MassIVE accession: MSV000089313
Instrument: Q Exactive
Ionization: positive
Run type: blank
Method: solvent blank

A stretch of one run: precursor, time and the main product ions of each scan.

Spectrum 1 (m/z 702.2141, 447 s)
|| ProductMz || Intensity ||
|| 91.0575 || 100 ||
|| 73.0471 || 78 ||
|| 355.0703 || 77 ||
|| 223.0639 || 53 ||
|| 299.0620 || 52 ||
|| 285.0099 || 45 ||
|| 225.0432 || 34 ||
|| 359.0288 || 33 ||
|| 167.0556 || 27 ||
|| 149.0450 || 23 ||
|| 371.1016 || 23 ||
|| 356.0706 || 22 ||
|| 429.0891 || 13 ||
|| 281.0512 || 13 ||
|| 297.0827 || 12 ||
|| 300.0625 || 11 ||
|| 268.9786 || 9 ||
|| 286.0099 || 9 ||

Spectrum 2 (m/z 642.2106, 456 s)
|| ProductMz || Intensity ||
|| 237.0795 || 100 ||
|| 355.0702 || 99 ||
|| 91.0574 || 97 ||
|| 73.0471 || 67 ||
|| 285.0098 || 64 ||
|| 299.0622 || 59 ||
|| 223.0638 || 45 ||
|| 356.0710 || 30 ||
|| 359.0292 || 21 ||
|| 281.0516 || 18 ||
|| 371.1016 || 17 ||
|| 167.0555 || 16 ||
|| 286.0102 || 16 ||
|| 238.0797 || 15 ||
|| 149.0451 || 15 ||
|| 239.0950 || 14 ||
|| 225.0431 || 14 ||
|| 300.0620 || 11 ||

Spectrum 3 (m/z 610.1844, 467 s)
|| ProductMz || Intensity ||
|| 355.0702 || 100 ||
|| 91.0574 || 94 ||
|| 73.0471 || 65 ||
|| 285.0098 || 54 ||
|| 239.0951 || 52 ||
|| 299.0619 || 45 ||
|| 221.0845 || 37 ||
|| 356.0706 || 30 ||
|| 167.0555 || 29 ||
|| 149.0450 || 24 ||
|| 281.0513 || 10 ||
|| 286.0096 || 10 ||
|| 268.9785 || 9 ||
|| 357.0671 || 9 ||
|| 300.0621 || 8 ||
|| 240.0949 || 8 ||
|| 225.0432 || 6 ||
|| 373.0803 || 6 ||

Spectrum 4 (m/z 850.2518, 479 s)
|| ProductMz || Intensity ||
|| 91.0574 || 100 ||
|| 355.0701 || 81 ||
|| 73.0471 || 74 ||
|| 299.0619 || 54 ||
|| 285.0098 || 48 ||
|| 359.0288 || 33 ||
|| 223.0638 || 30 ||
|| 167.0555 || 28 ||
|| 149.0449 || 23 ||
|| 356.0710 || 22 ||
|| 225.0431 || 21 ||
|| 371.1014 || 19 ||
|| 281.0510 || 18 ||
|| 268.9784 || 13 ||
|| 300.0620 || 11 ||
|| 429.0884 || 10 ||
|| 239.0947 || 9 ||
|| 286.0096 || 8 ||

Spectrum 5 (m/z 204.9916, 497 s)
|| ProductMz || Intensity ||
|| 84.9599 || 100 ||
|| 125.9863 || 28 ||
|| 143.9969 || 25 ||
|| 102.9704 || 9 ||
|| 115.9641 || 9 ||
|| 73.0288 || 4 ||

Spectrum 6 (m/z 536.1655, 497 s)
|| ProductMz || Intensity ||
|| 299.0619 || 100 ||
|| 167.0556 || 44 ||
|| 149.0451 || 33 ||
|| 281.0513 || 29 ||
|| 300.0623 || 23 ||
|| 91.0575 || 21 ||
|| 73.0471 || 21 ||
|| 239.0952 || 11 ||
|| 344.9771 || 9 ||
|| 359.0280 || 8 ||
|| 301.0584 || 7 ||
|| 282.0510 || 6 ||
|| 415.0373 || 6 ||
|| 223.0644 || 5 ||
|| 225.0437 || 5 ||
|| 221.0845 || 5 ||

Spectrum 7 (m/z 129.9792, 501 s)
|| ProductMz || Intensity ||
|| 87.0042 || 100 ||
|| 88.9527 || 66 ||
|| 113.9638 || 66 ||
|| 88.0043 || 19 ||
|| 77.9989 || 15 ||
|| 106.9633 || 9 ||
|| 97.0098 || 8 ||
|| 96.0095 || 8 ||
|| 115.9642 || 6 ||
|| 84.0810 || 6 ||
|| 107.9504 || 4 ||
|| 84.9598 || 4 ||
|| 60.9581 || 4 ||
